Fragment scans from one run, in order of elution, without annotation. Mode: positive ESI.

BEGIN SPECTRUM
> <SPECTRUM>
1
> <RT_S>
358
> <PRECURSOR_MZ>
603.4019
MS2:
194.1172	5.3%
211.9393	5.1%
229.1022	6.8%
248.8605	5.6%
250.0718	5.3%
254.8734	6.1%
309.9842	7.3%
329.1268	11.6%
360.8962	5.3%
403.2304	7.3%
428.8522	5.8%
439.1484	5.6%
561.3420	5.6%
603.4056	100.0%
END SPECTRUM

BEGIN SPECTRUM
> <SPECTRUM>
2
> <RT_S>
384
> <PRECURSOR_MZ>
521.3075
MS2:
104.1058	8.3%
123.1138	9.2%
179.0549	7.9%
184.0595	11.2%
198.1586	9.2%
319.1566	6.6%
325.2726	9.9%
393.0260	7.3%
400.8890	6.6%
404.7874	9.2%
463.3037	9.6%
497.9213	6.3%
519.2547	18.2%
521.3066	100.0%
END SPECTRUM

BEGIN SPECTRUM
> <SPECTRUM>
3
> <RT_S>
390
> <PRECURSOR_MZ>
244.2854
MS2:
85.1061	72.5%
186.0453	67.5%
215.1631	70.0%
224.9748	52.5%
242.2844	100.0%
END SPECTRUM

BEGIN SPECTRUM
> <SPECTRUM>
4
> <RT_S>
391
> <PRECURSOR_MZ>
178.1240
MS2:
119.0494	17.9%
120.0510	9.1%
153.9315	5.4%
178.1224	100.0%
END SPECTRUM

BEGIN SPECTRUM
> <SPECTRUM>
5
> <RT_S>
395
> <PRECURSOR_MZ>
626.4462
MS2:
245.9379	7.4%
246.9191	13.0%
288.9273	5.1%
332.9568	7.5%
352.9635	5.3%
393.9753	6.2%
539.9958	6.8%
541.0118	16.0%
542.0074	5.9%
546.3597	5.3%
559.0179	8.9%
622.0253	8.7%
623.0320	100.0%
624.0328	36.0%
END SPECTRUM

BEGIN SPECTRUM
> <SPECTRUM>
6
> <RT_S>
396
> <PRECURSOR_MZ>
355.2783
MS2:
77.0064	6.2%
95.0086	7.8%
129.0685	15.0%
141.0610	4.9%
145.0681	5.4%
167.1120	5.2%
217.0647	5.2%
228.9765	7.2%
313.2907	22.5%
331.2701	6.2%
331.3018	24.3%
332.3036	13.4%
334.7614	5.4%
355.2816	100.0%
END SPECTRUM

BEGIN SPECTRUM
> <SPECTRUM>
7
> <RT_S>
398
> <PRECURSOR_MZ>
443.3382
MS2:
83.0509	79.1%
196.8676	95.8%
197.0567	91.7%
207.1006	75.0%
315.1794	100.0%
341.1902	83.3%
369.0259	87.5%
375.8185	87.5%
401.1132	95.8%
406.1397	87.5%
420.9419	66.7%
422.8000	91.7%
END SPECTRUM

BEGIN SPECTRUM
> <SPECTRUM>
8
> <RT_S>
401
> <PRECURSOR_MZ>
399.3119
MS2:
115.0739	58.2%
200.0743	29.1%
266.1977	41.8%
271.9359	38.2%
275.1206	49.1%
296.3066	100.0%
341.0819	65.4%
366.9910	38.2%
377.0222	92.7%
397.2941	36.3%
397.3355	40.0%
END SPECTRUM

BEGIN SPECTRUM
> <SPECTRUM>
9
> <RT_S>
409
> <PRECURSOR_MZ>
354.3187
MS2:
93.0372	37.6%
100.9166	27.1%
123.0811	40.0%
127.0905	28.2%
132.0908	32.9%
145.1056	67.0%
175.0836	37.6%
313.2898	56.5%
327.1793	38.8%
327.8610	28.2%
331.2927	65.9%
332.3139	100.0%
334.8668	37.6%
337.3465	29.4%
END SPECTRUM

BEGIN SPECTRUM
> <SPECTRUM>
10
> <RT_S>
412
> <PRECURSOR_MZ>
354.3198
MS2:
75.0274	27.8%
85.1026	87.5%
95.0202	58.3%
118.0784	27.8%
183.0435	51.4%
213.1133	33.3%
241.1998	27.8%
252.0077	23.6%
316.0848	51.4%
331.3044	98.6%
332.3075	23.6%
347.7234	62.5%
351.8177	30.6%
354.3197	100.0%
END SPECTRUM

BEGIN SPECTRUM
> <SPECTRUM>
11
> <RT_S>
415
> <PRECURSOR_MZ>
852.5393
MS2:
144.0724	30.0%
183.0596	16.9%
259.1162	20.0%
314.8311	21.5%
389.0346	17.7%
657.9915	22.3%
725.5457	20.8%
747.5070	24.6%
788.6218	16.9%
805.5245	33.8%
807.5258	17.7%
848.5864	23.9%
848.6251	21.5%
852.5452	100.0%
END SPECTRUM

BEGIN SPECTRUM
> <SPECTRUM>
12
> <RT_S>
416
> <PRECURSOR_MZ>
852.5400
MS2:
98.9816	18.6%
238.9684	16.4%
256.8053	25.0%
403.0123	25.0%
431.1451	22.1%
524.8030	22.9%
525.3854	17.9%
560.3713	22.1%
728.7292	17.9%
780.7368	24.3%
805.5233	37.9%
805.6550	24.3%
848.6302	18.6%
852.5470	100.0%
END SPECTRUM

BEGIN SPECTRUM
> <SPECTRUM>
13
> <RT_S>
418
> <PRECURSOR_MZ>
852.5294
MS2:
132.0779	20.8%
172.1360	34.4%
214.9742	20.0%
241.1078	18.4%
319.1905	24.0%
480.3228	17.6%
671.6187	17.6%
675.9664	16.8%
689.0053	15.2%
735.4907	15.2%
805.5270	32.8%
807.9196	16.0%
849.5993	22.4%
852.5368	100.0%
END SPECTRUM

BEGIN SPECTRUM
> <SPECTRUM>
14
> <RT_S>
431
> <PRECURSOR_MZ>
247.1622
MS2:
111.9361	9.6%
124.0854	100.0%
165.1102	7.6%
194.1355	11.5%
206.1349	5.1%
214.8557	7.6%
247.1637	17.8%
END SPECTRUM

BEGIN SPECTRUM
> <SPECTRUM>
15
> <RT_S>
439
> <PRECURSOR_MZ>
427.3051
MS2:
117.0899	6.9%
130.0640	3.5%
130.1555	4.3%
175.1309	4.1%
176.9982	5.7%
258.9807	5.7%
335.1147	5.0%
369.1725	3.7%
384.8001	4.4%
427.2990	100.0%
END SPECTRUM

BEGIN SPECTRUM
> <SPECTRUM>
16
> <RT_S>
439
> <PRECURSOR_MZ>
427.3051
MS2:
77.0055	6.2%
113.0692	6.4%
220.9378	7.0%
301.9085	7.2%
305.8345	5.8%
311.1906	4.5%
386.2056	3.7%
389.2150	3.3%
427.3017	100.0%
END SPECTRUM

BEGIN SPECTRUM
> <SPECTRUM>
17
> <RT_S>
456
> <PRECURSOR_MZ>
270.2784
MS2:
205.1239	2.9%
213.1096	2.6%
216.1427	1.7%
228.2088	2.2%
270.2806	100.0%
END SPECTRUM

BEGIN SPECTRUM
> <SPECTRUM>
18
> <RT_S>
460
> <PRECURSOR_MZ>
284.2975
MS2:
88.0711	13.7%
97.0853	8.7%
129.0874	7.8%
212.1666	7.2%
242.2846	6.6%
261.8858	5.4%
284.2967	100.0%
END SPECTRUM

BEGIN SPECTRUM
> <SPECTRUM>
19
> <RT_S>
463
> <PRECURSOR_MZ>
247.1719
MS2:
108.0621	5.4%
124.0866	100.0%
125.0915	14.0%
148.0846	7.7%
155.9737	6.9%
206.1351	7.2%
214.0750	8.6%
230.1454	7.2%
END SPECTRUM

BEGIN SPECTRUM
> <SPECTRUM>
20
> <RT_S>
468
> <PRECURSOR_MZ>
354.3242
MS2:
93.0368	17.6%
95.0141	10.6%
105.0728	11.2%
117.0723	10.6%
131.0873	15.2%
135.0854	13.1%
147.0826	15.8%
289.2516	10.9%
313.2884	46.5%
314.2982	12.2%
331.3012	100.0%
332.3054	45.6%
349.3149	15.5%
354.3190	27.7%
END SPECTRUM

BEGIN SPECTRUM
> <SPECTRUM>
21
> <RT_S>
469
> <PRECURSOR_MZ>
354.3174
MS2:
85.0443	13.0%
107.0522	11.9%
125.1300	10.9%
147.0833	21.2%
149.0994	14.0%
150.0614	11.3%
217.2013	10.9%
255.1076	10.6%
313.2901	16.4%
331.3026	100.0%
332.3085	21.2%
334.3009	14.7%
349.3105	21.5%
354.3190	47.4%
END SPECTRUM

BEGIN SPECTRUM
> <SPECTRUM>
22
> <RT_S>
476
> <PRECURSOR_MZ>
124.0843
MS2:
123.0906	11.8%
124.0379	5.8%
124.0644	5.4%
124.0866	100.0%
END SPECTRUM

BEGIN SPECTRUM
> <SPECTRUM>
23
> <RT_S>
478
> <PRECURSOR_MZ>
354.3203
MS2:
77.0044	7.5%
83.0781	7.2%
99.0623	16.4%
117.0733	23.3%
175.1192	8.0%
251.2817	7.5%
313.2878	19.0%
314.2941	14.2%
331.2968	100.0%
331.9189	7.5%
332.3093	18.2%
337.1335	8.3%
349.3197	8.0%
354.3181	55.0%
END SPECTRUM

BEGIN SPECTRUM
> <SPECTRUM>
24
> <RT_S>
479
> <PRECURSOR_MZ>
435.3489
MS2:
80.9762	6.0%
98.9847	100.0%
116.9915	7.1%
165.9749	6.9%
169.1935	9.1%
203.0048	7.4%
215.0214	6.9%
229.0051	9.1%
239.1464	18.6%
267.1699	6.9%
403.4618	11.7%
417.2684	6.0%
432.3857	9.1%
433.2543	8.0%
END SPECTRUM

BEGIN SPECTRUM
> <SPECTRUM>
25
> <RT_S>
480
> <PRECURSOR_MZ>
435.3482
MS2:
98.9839	100.0%
116.9893	10.4%
117.0214	6.7%
198.9857	8.8%
207.1283	7.0%
207.9678	8.6%
227.0215	6.0%
247.0135	6.2%
248.0086	7.3%
251.1089	6.7%
263.8217	7.5%
267.1755	7.3%
391.1605	6.5%
433.2986	17.4%
END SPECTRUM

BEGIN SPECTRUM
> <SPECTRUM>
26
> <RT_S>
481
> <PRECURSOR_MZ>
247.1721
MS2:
124.0873	100.0%
148.0874	10.8%
165.1118	10.8%
181.9213	3.9%
END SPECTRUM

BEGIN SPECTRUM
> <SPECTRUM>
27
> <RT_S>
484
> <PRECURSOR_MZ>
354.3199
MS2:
75.0224	8.9%
79.0100	6.2%
79.0267	7.3%
131.0924	19.1%
147.0851	22.0%
193.2059	7.9%
313.2908	20.2%
314.2987	12.4%
329.2837	5.0%
331.2370	7.0%
331.3023	100.0%
332.3056	25.6%
349.3147	13.4%
354.3209	34.0%
END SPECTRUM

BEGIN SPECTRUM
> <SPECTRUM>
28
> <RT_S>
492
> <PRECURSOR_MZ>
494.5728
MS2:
184.0311	8.7%
264.1981	7.5%
267.1683	11.0%
277.8204	5.5%
302.8221	9.2%
456.2325	6.1%
465.3856	6.6%
491.3027	6.6%
492.5458	5.5%
494.5683	100.0%
END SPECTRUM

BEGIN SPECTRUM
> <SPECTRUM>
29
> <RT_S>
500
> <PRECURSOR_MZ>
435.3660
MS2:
89.0583	10.2%
98.9827	100.0%
194.9965	7.9%
215.0142	9.3%
226.0451	8.5%
248.0201	6.8%
282.1432	7.1%
284.0923	5.6%
285.1822	5.4%
301.1719	7.3%
337.3033	9.0%
390.8378	5.6%
408.4283	5.9%
433.3088	5.4%
END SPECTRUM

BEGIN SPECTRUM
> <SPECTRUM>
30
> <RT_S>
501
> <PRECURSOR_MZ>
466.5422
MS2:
376.1837	76.7%
399.2572	60.0%
421.3682	90.0%
423.3371	100.0%
431.2821	73.4%
END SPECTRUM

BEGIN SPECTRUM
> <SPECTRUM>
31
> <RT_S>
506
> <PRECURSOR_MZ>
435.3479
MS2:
98.9831	100.0%
113.1336	8.1%
116.9947	14.4%
179.0683	9.4%
185.0259	8.7%
194.9948	10.5%
213.0066	12.6%
229.0011	19.9%
232.9925	7.9%
267.1606	10.5%
268.0924	10.5%
375.7193	9.7%
419.1711	8.9%
433.2975	38.1%
END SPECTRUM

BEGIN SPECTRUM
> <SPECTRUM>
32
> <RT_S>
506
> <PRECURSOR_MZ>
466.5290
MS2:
90.9773	8.1%
98.9813	7.1%
99.1135	3.8%
153.0181	5.0%
156.0601	3.8%
209.0122	3.8%
242.2830	5.4%
249.0178	4.2%
299.0421	4.8%
311.2432	4.6%
359.1481	3.5%
451.3201	6.3%
466.5341	100.0%
END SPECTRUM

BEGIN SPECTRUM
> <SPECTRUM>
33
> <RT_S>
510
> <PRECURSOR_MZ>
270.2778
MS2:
239.1461	8.5%
270.2812	100.0%
END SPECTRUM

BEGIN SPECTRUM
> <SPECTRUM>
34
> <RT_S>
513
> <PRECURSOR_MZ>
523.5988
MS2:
182.1239	6.9%
190.8992	37.0%
192.8974	6.3%
196.0972	6.9%
198.8068	11.0%
211.0248	9.4%
253.2014	6.6%
257.0661	12.8%
343.7998	9.1%
345.2368	8.2%
480.3056	6.6%
520.3713	7.8%
520.9479	9.4%
523.6028	100.0%
END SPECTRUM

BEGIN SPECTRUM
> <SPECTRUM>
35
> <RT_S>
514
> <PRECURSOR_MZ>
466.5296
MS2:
87.0471	8.3%
89.0586	16.3%
239.1602	5.0%
251.2033	7.5%
270.9352	9.5%
285.7985	5.8%
405.2122	6.5%
421.3474	5.3%
464.5095	4.0%
466.5328	100.0%
END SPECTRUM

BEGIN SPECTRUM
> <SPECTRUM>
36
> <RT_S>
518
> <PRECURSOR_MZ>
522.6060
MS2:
115.0752	8.2%
184.1078	5.0%
190.9003	17.7%
268.2626	3.2%
290.8239	7.0%
307.2129	2.9%
309.8366	3.3%
380.2472	3.0%
478.8962	3.1%
495.8382	4.0%
501.0961	3.6%
520.5814	3.6%
521.0126	2.7%
522.5983	100.0%
END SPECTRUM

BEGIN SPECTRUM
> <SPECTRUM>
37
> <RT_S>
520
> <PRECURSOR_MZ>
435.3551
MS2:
98.9839	100.0%
116.9943	10.3%
131.0858	3.0%
139.0750	2.9%
179.0044	2.6%
180.9846	3.7%
194.9955	3.7%
199.0132	2.5%
213.0071	4.5%
215.0269	3.3%
229.0010	9.0%
267.1770	7.6%
279.0972	2.6%
433.2927	13.9%
END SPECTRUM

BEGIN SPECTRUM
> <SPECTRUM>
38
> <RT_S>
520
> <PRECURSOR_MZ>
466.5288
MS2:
135.0823	7.2%
214.2236	5.8%
255.2339	6.4%
270.3120	4.4%
316.0981	8.0%
329.8150	5.8%
385.7573	8.8%
407.2040	7.2%
448.3231	5.8%
464.2084	5.2%
464.3384	8.8%
466.5358	100.0%
END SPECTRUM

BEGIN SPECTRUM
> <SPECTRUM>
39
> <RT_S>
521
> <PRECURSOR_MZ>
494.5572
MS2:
89.0591	3.0%
98.9847	4.7%
178.8833	4.7%
233.2246	3.5%
266.8905	3.9%
267.1598	3.9%
282.8251	4.4%
377.3401	3.7%
430.7596	3.4%
441.2161	5.0%
453.3051	3.5%
488.9231	3.0%
492.5468	13.6%
494.5636	100.0%
END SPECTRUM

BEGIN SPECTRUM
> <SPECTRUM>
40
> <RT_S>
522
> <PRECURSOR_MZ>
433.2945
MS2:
87.0366	6.2%
95.0868	8.2%
98.9843	100.0%
180.9807	5.8%
190.8991	10.2%
197.0136	15.2%
198.9917	14.0%
199.9895	7.4%
210.9879	6.8%
213.0024	15.0%
230.9799	7.6%
267.0856	7.6%
431.3443	7.2%
433.2939	34.1%
END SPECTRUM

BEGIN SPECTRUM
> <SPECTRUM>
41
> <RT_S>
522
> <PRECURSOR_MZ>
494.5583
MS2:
98.9826	43.7%
99.0796	8.6%
107.0861	4.4%
133.0894	7.9%
163.2089	4.7%
171.0118	5.4%
267.1786	9.6%
288.1563	5.9%
310.1067	6.4%
475.3844	5.2%
492.5961	5.7%
494.5633	100.0%
END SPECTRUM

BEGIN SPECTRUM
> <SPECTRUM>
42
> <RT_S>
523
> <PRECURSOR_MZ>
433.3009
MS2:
98.9830	100.0%
116.9938	25.8%
179.0004	7.5%
194.0901	6.3%
197.0127	22.2%
210.9917	16.9%
217.0060	7.2%
231.0229	5.8%
367.7296	6.5%
373.8025	7.2%
386.1949	6.7%
431.0993	9.4%
431.2567	6.5%
431.3481	6.3%
END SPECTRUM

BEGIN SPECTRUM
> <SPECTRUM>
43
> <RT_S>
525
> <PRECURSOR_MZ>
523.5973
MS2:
103.0374	11.7%
133.0999	9.0%
149.0411	8.0%
163.9068	8.3%
173.1129	8.3%
190.9044	39.6%
208.9097	14.0%
393.2000	9.0%
399.7898	8.0%
458.7530	13.0%
459.2379	11.0%
471.2115	7.7%
521.5840	12.7%
523.5989	100.0%
END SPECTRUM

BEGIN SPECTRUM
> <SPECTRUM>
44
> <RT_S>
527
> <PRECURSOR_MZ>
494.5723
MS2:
83.0612	4.6%
87.0403	6.8%
98.9820	9.5%
175.1516	4.4%
283.1732	5.8%
294.2668	8.1%
302.0831	3.7%
302.8202	5.0%
313.1711	4.6%
341.0875	5.8%
389.7321	4.2%
436.3466	4.2%
453.3170	6.0%
494.5673	100.0%
END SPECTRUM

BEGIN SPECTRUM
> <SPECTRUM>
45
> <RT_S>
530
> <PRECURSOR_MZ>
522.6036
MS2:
111.0579	3.3%
188.9064	7.2%
190.9031	10.2%
191.1336	2.4%
289.0893	4.6%
299.0507	5.3%
299.1176	3.3%
343.3094	3.0%
344.9227	3.3%
358.8026	3.8%
383.4741	5.0%
495.8333	3.7%
507.3946	3.3%
522.5959	100.0%
END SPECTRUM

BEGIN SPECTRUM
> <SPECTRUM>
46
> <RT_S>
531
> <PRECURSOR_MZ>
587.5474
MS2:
87.0447	6.2%
192.0067	8.3%
284.8105	6.5%
296.2949	8.3%
310.3059	11.2%
312.3029	7.7%
362.1625	5.9%
501.3004	6.8%
513.2511	7.7%
558.0137	9.5%
585.3926	10.1%
585.4845	6.8%
586.0236	7.1%
587.5425	100.0%
END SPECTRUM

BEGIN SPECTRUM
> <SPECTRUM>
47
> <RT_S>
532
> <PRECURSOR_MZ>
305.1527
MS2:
80.9524	97.5%
119.0877	76.2%
132.0855	40.5%
210.9982	85.7%
214.8970	57.1%
244.1703	57.1%
262.1158	71.4%
303.1129	61.9%
303.1477	100.0%
END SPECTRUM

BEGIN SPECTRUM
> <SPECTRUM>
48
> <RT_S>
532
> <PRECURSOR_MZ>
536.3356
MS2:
281.2827	13.0%
282.2788	100.0%
283.2814	14.3%
284.8210	12.6%
299.3008	41.2%
307.1236	13.0%
309.1117	21.6%
310.3077	12.0%
363.1842	12.6%
365.1724	12.6%
366.1714	17.6%
421.2288	13.3%
477.2944	13.3%
520.5123	12.0%
END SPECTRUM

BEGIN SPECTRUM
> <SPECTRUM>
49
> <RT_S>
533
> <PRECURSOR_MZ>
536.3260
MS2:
195.1502	12.8%
195.9883	13.8%
240.9050	14.9%
253.0463	24.2%
254.0488	22.5%
281.3071	14.5%
282.2809	100.0%
283.2785	20.1%
365.1685	23.9%
421.2247	19.0%
477.2550	16.6%
477.3015	13.8%
478.2883	15.6%
534.5808	16.3%
END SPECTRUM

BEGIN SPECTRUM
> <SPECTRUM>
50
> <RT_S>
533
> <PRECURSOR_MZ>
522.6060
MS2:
115.0741	34.3%
164.9019	21.2%
190.9020	100.0%
195.0688	26.3%
208.9134	28.3%
223.0764	49.5%
295.2222	31.3%
344.9836	30.3%
425.2213	27.3%
470.9276	22.2%
496.8333	24.2%
520.3380	25.3%
520.5071	41.4%
520.5850	65.7%
END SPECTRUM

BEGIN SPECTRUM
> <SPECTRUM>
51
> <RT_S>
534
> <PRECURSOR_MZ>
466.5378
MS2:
89.0567	8.0%
97.1052	9.2%
126.0254	6.0%
207.0260	8.0%
223.0558	6.3%
235.8174	6.3%
239.1448	11.5%
282.8215	10.9%
295.1539	7.8%
310.3105	8.6%
407.2360	8.0%
464.0333	10.6%
464.3091	8.0%
466.5359	100.0%
END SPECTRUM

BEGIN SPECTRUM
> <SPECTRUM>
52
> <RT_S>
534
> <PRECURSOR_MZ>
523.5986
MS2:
111.0817	12.2%
188.9102	8.3%
190.8801	9.5%
190.9037	34.2%
239.0759	7.1%
268.2719	8.6%
270.3159	6.2%
271.3058	6.5%
320.8351	7.7%
361.0359	7.1%
405.2202	14.9%
501.3180	6.8%
509.4003	7.4%
523.6033	100.0%
END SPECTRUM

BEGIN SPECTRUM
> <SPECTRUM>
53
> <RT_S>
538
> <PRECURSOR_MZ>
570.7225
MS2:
87.0426	20.5%
99.0796	14.3%
203.1349	18.4%
272.2863	14.0%
282.2804	36.9%
283.2801	46.8%
284.2813	29.7%
310.3167	15.0%
311.3143	20.8%
312.3277	16.7%
328.3385	25.6%
567.5749	100.0%
568.5651	23.2%
570.7267	26.3%
END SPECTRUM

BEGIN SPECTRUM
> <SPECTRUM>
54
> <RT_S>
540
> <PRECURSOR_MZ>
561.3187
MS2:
90.9780	3.7%
215.1387	2.7%
281.2964	9.4%
282.2790	82.9%
299.3080	8.8%
309.3275	9.1%
310.2588	4.4%
310.3110	100.0%
311.3122	7.1%
327.3356	15.6%
457.2746	4.3%
515.3195	4.0%
559.3766	21.7%
559.4775	3.6%
END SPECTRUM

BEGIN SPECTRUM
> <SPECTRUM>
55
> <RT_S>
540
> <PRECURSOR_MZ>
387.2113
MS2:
111.1196	26.3%
133.0840	43.2%
177.1139	29.5%
195.1489	29.5%
220.2174	33.7%
283.1546	28.4%
298.3051	38.9%
338.3463	32.6%
339.3317	25.3%
341.1911	62.1%
348.9872	21.0%
385.2545	100.0%
385.2934	22.1%
385.3440	29.5%
END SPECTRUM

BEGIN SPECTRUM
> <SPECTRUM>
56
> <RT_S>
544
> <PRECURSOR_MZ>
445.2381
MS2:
130.8907	8.9%
185.1140	4.3%
195.1375	4.3%
223.0622	8.0%
224.1180	7.7%
359.0292	4.3%
363.0114	5.2%
399.2368	15.5%
404.9963	5.0%
443.3343	34.8%
445.2415	100.0%
END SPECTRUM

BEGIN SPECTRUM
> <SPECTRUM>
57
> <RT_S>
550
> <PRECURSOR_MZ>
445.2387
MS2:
123.1178	7.7%
161.1010	7.4%
205.1696	7.4%
225.0418	8.1%
240.8808	7.0%
299.0664	4.3%
341.1851	4.7%
396.4123	6.5%
399.2314	7.2%
429.0557	5.0%
443.1423	9.5%
443.1890	5.9%
443.3378	29.8%
445.2415	100.0%
END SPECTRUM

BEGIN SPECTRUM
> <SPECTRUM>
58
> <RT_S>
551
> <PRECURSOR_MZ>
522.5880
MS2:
95.0843	10.5%
146.9153	10.8%
168.9241	9.1%
188.9104	12.8%
190.9025	100.0%
208.9053	13.2%
299.0585	16.9%
358.8101	13.2%
363.9856	14.2%
439.8518	11.8%
440.7401	10.5%
505.8644	10.5%
519.3459	11.5%
519.5424	11.5%
END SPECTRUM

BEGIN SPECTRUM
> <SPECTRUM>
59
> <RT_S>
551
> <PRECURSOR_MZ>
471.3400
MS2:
85.1045	94.3%
132.0792	88.6%
137.0606	74.3%
142.1715	100.0%
161.0254	94.3%
179.0031	94.3%
231.1416	51.5%
252.1895	48.6%
274.8335	71.5%
302.1847	51.5%
419.2343	91.4%
468.5471	91.4%
469.2711	60.0%
469.3168	74.3%
END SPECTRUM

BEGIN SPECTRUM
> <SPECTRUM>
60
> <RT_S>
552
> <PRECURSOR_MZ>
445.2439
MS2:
117.0899	6.2%
140.0675	4.6%
147.0720	7.0%
147.1131	4.4%
191.9032	3.5%
235.0926	5.1%
315.1180	4.6%
341.1873	5.3%
359.0366	5.5%
389.9964	4.8%
399.2372	17.2%
404.0821	5.3%
443.3355	49.6%
445.2386	100.0%
END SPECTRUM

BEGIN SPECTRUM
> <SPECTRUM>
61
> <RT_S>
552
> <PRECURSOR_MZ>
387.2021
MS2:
93.0706	11.2%
123.0815	8.6%
184.0957	5.3%
327.0079	9.6%
339.3559	8.3%
371.2156	9.9%
372.2043	9.6%
385.2544	31.7%
387.1988	100.0%
END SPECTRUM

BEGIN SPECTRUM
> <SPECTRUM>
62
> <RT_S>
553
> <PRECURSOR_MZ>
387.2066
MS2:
80.9488	26.3%
111.1140	34.2%
151.1142	30.3%
161.0979	44.7%
199.0675	32.9%
225.0441	27.6%
322.3140	38.1%
340.3538	30.3%
341.1953	100.0%
358.6996	36.8%
382.2974	28.9%
385.1754	35.5%
385.2155	46.0%
385.2624	94.7%
END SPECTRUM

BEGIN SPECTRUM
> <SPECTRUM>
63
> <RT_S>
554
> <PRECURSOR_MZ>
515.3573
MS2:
98.9832	6.4%
142.1669	6.7%
181.9520	7.0%
190.9072	18.8%
191.9060	19.6%
241.0730	7.0%
249.9715	7.8%
308.8326	10.7%
331.2346	7.2%
385.2889	6.4%
469.3332	7.0%
512.3754	8.6%
513.3928	6.7%
515.3527	100.0%
END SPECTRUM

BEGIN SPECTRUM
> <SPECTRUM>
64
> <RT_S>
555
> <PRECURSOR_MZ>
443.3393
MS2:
88.0458	12.7%
113.1335	16.0%
149.0221	16.6%
149.0968	21.0%
178.0215	10.5%
184.8880	9.9%
327.2451	17.7%
399.2325	24.9%
440.2277	11.6%
443.3366	100.0%
END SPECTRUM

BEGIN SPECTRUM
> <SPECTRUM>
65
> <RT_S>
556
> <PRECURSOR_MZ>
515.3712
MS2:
85.1023	40.3%
117.0946	50.8%
161.0803	41.8%
190.9020	100.0%
208.9111	43.3%
282.8922	47.8%
283.1697	43.3%
290.8254	79.1%
318.9836	47.8%
388.2502	71.7%
506.1572	46.3%
512.3014	47.8%
513.3774	43.3%
513.5081	49.3%
END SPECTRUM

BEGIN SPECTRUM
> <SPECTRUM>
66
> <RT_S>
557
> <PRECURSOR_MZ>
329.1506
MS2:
88.0761	65.1%
156.0639	53.5%
162.9067	97.7%
230.8994	69.8%
239.1231	46.5%
271.0963	60.5%
283.1488	39.5%
288.8354	51.2%
310.3055	60.5%
310.8895	53.5%
312.3244	55.8%
327.1401	100.0%
327.3594	48.8%
END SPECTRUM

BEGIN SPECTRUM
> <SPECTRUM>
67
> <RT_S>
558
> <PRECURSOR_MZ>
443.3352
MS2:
91.9810	8.9%
95.0860	8.0%
124.1135	7.1%
140.9607	10.1%
157.0938	6.5%
189.1606	7.7%
237.0060	6.8%
332.2401	7.4%
360.7858	7.1%
366.1400	7.7%
400.2233	6.8%
441.2053	10.1%
441.2903	16.9%
443.3343	100.0%
END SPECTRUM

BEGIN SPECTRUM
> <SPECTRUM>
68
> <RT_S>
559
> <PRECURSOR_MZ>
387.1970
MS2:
134.1039	4.9%
181.8947	4.7%
184.1673	3.8%
185.1570	6.8%
224.1562	5.2%
228.0742	4.0%
275.9286	5.2%
339.3466	5.8%
341.1622	3.6%
341.2093	6.8%
385.2028	6.5%
385.2530	35.8%
385.2897	11.3%
387.1988	100.0%
END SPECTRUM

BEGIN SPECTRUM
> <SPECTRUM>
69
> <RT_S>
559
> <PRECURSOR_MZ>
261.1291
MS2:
134.0853	4.3%
146.0562	3.7%
215.0144	3.3%
231.0302	5.2%
259.1882	6.4%
261.1324	100.0%
END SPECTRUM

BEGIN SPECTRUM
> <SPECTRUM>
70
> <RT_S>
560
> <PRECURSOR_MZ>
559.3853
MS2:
89.0589	8.7%
99.0779	10.7%
101.0969	9.4%
191.8866	10.1%
192.8921	10.7%
281.2998	9.7%
396.8916	11.7%
457.2683	10.7%
458.2781	10.7%
515.3149	17.8%
550.4851	11.4%
556.3469	12.8%
557.3759	14.8%
559.3825	100.0%
END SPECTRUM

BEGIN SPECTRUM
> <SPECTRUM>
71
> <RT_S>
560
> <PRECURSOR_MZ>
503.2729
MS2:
170.9378	20.6%
190.8991	19.2%
284.9974	22.7%
347.1333	17.7%
371.2400	24.1%
395.2727	22.0%
443.0122	22.7%
457.2948	44.7%
458.2810	22.7%
463.1647	30.5%
473.7459	26.2%
500.3541	17.0%
500.5049	19.9%
501.3420	100.0%
END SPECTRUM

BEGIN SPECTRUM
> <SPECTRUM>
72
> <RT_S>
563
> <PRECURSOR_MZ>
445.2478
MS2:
112.0749	8.2%
193.9804	6.6%
205.1916	7.8%
209.1922	6.9%
225.0447	9.4%
243.1717	8.2%
344.0031	6.6%
387.2033	5.3%
399.2327	10.0%
400.2487	17.9%
429.0922	5.3%
443.1562	7.5%
443.3318	100.0%
END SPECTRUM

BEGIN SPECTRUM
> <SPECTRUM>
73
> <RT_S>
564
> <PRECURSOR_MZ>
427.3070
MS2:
89.0466	6.2%
90.9786	7.3%
97.0663	5.8%
117.0878	5.6%
152.0439	5.2%
170.1527	4.6%
271.1605	7.7%
362.2986	4.2%
425.2832	9.2%
425.3595	6.5%
427.3092	100.0%
END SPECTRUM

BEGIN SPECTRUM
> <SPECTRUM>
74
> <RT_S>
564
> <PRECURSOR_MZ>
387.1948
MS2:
80.9467	10.8%
107.0884	11.1%
145.0973	7.6%
188.9052	5.8%
252.9913	8.7%
341.1898	9.9%
343.2074	7.6%
349.2750	6.4%
382.8087	4.7%
385.2569	38.2%
385.3426	7.0%
387.1992	100.0%
END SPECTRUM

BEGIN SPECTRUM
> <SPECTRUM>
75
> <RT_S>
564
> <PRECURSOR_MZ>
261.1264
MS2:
100.0784	100.0%
138.1035	100.0%
175.0648	100.0%
END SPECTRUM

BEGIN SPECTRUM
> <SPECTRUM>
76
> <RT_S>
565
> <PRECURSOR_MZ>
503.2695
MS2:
117.0936	25.9%
121.0298	32.1%
164.0409	26.8%
191.1089	21.4%
210.0717	26.8%
278.9973	19.6%
289.2038	21.4%
389.3214	27.7%
432.3453	23.2%
457.2783	100.0%
466.9308	25.9%
487.3720	22.3%
495.8483	20.5%
501.3497	59.8%
END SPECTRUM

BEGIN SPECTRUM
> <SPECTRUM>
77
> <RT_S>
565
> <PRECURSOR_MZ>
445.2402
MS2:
107.9669	5.7%
168.1126	5.5%
259.0296	6.5%
264.2246	5.5%
277.1270	6.1%
285.1371	7.1%
295.2146	5.1%
359.0214	6.7%
388.3751	9.7%
399.2415	13.2%
442.3468	4.9%
443.2968	26.7%
443.3335	46.8%
445.2407	100.0%
END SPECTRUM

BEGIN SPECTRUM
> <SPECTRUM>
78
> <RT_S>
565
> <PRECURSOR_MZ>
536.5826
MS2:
117.0909	3.7%
140.0676	3.9%
180.9204	5.7%
225.0385	5.3%
281.2972	17.0%
282.2513	4.1%
282.2812	21.0%
283.2739	7.3%
284.2962	14.6%
299.3054	8.2%
371.1852	3.8%
489.7989	6.0%
534.3645	5.2%
536.5776	100.0%
END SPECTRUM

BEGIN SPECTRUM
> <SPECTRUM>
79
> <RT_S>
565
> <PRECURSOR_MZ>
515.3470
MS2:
190.8976	87.7%
227.1266	73.1%
244.8839	53.6%
288.8348	65.8%
336.7859	60.9%
348.0529	90.2%
390.7553	70.7%
408.7610	65.8%
430.2313	70.7%
503.0901	68.3%
503.2891	56.1%
512.5233	70.7%
513.0228	65.8%
513.3703	100.0%
END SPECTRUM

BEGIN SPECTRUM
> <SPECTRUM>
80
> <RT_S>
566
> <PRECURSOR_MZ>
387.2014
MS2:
88.0450	8.4%
109.1011	6.5%
184.8840	7.6%
185.1019	8.9%
205.1525	5.2%
209.1937	7.8%
220.9635	10.4%
316.8228	6.5%
325.0171	5.7%
341.1973	35.0%
385.1725	6.0%
385.2224	14.9%
385.2589	36.0%
387.1960	100.0%
END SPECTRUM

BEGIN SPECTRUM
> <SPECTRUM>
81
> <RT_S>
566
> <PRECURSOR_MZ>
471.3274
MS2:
80.9472	4.1%
89.0614	5.1%
185.8710	4.3%
204.0888	4.5%
285.8131	4.1%
340.0387	4.9%
343.8170	5.5%
425.3372	3.7%
468.3771	3.5%
468.4839	5.7%
468.5426	4.7%
469.2693	4.3%
469.3103	5.7%
471.3292	100.0%
END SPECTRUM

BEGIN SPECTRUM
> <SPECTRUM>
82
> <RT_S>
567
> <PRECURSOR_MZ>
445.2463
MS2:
107.9670	12.4%
208.1050	5.4%
302.8238	3.4%
399.1844	5.4%
399.2381	11.6%
401.2428	4.1%
425.3735	7.7%
427.0555	6.0%
443.1595	7.5%
443.2559	14.1%
443.2956	30.8%
443.3301	33.0%
445.2402	100.0%
END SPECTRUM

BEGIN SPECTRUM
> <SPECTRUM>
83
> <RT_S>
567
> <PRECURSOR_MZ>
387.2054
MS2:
80.9462	7.4%
89.0589	6.7%
179.1465	7.2%
181.1511	7.2%
217.9699	4.9%
283.1506	4.2%
284.1513	4.7%
295.1868	5.7%
338.2893	4.7%
339.3436	5.9%
340.1136	4.0%
341.1925	30.0%
385.2537	45.3%
387.2021	100.0%
END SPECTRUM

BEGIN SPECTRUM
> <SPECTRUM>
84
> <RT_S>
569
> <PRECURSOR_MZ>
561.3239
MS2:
195.8031	8.5%
225.1011	7.7%
271.9419	6.3%
282.2793	14.6%
285.1383	4.6%
310.3084	20.3%
311.2985	5.3%
459.0210	4.6%
499.2298	4.6%
559.1205	6.1%
559.2314	6.1%
559.3810	76.1%
559.5186	33.7%
561.3248	100.0%
END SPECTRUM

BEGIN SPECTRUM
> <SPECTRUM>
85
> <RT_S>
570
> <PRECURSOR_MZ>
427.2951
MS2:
90.9771	24.8%
190.8988	8.9%
191.9057	8.3%
208.9141	9.9%
242.2842	6.3%
247.2446	9.6%
257.0405	9.3%
272.0898	6.6%
281.8826	7.6%
377.4135	14.2%
383.2398	8.9%
408.3128	6.6%
425.2868	20.9%
427.2991	100.0%
END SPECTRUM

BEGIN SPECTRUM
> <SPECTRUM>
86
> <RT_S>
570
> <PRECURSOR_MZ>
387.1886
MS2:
82.9440	9.6%
231.0388	17.6%
309.2074	18.2%
324.7169	9.1%
341.1888	100.0%
361.8260	11.8%
371.2163	11.8%
372.2275	16.0%
385.2516	49.7%
385.2843	21.4%
385.3091	25.1%
385.3458	9.6%
END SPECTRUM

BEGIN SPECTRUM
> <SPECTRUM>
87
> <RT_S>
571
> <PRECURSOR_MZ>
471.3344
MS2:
107.9665	4.9%
249.1075	4.7%
284.8004	4.2%
287.9236	10.7%
333.2053	5.6%
387.1642	5.8%
425.3148	6.0%
454.9247	4.9%
461.2694	9.6%
468.4359	11.1%
469.1279	8.0%
469.2289	5.6%
469.3128	7.1%
471.3296	100.0%
END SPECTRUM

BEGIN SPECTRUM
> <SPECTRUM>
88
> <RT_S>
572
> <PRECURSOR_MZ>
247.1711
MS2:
88.0781	6.2%
107.0596	4.4%
107.9770	8.4%
124.0877	100.0%
125.0908	7.6%
148.0861	8.6%
149.0902	4.4%
204.0886	6.0%
206.1386	10.6%
230.8887	4.6%
247.1673	12.8%
END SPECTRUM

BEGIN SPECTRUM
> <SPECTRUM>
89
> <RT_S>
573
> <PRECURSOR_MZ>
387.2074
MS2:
80.8739	25.5%
238.0988	31.4%
302.8190	29.4%
341.1928	99.0%
384.2832	31.4%
385.2239	21.6%
385.2599	100.0%
385.2835	81.3%
END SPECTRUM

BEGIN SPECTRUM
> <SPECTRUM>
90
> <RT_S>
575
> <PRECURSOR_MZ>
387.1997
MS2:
147.1179	4.8%
157.1206	6.3%
186.8741	4.8%
219.0657	9.6%
237.1455	7.1%
283.1617	6.1%
299.0620	6.3%
300.1357	5.6%
337.2921	6.1%
340.2203	7.6%
341.1616	6.8%
341.1913	19.8%
385.2584	35.9%
387.1960	100.0%
END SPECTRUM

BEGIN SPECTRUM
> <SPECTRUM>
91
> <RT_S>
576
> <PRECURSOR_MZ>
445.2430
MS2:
107.9671	7.3%
137.0537	8.1%
140.0440	9.1%
157.1147	9.6%
175.1137	7.3%
181.9762	9.1%
221.0881	7.8%
274.9877	7.3%
339.1877	7.6%
350.0541	12.1%
399.2462	16.6%
443.2924	37.8%
443.3319	56.2%
445.2395	100.0%
END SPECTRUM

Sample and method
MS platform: maXis
Study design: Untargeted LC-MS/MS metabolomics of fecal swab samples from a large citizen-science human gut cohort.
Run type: blank
Title: AmericanGut3K dataset
Tags: Fecal
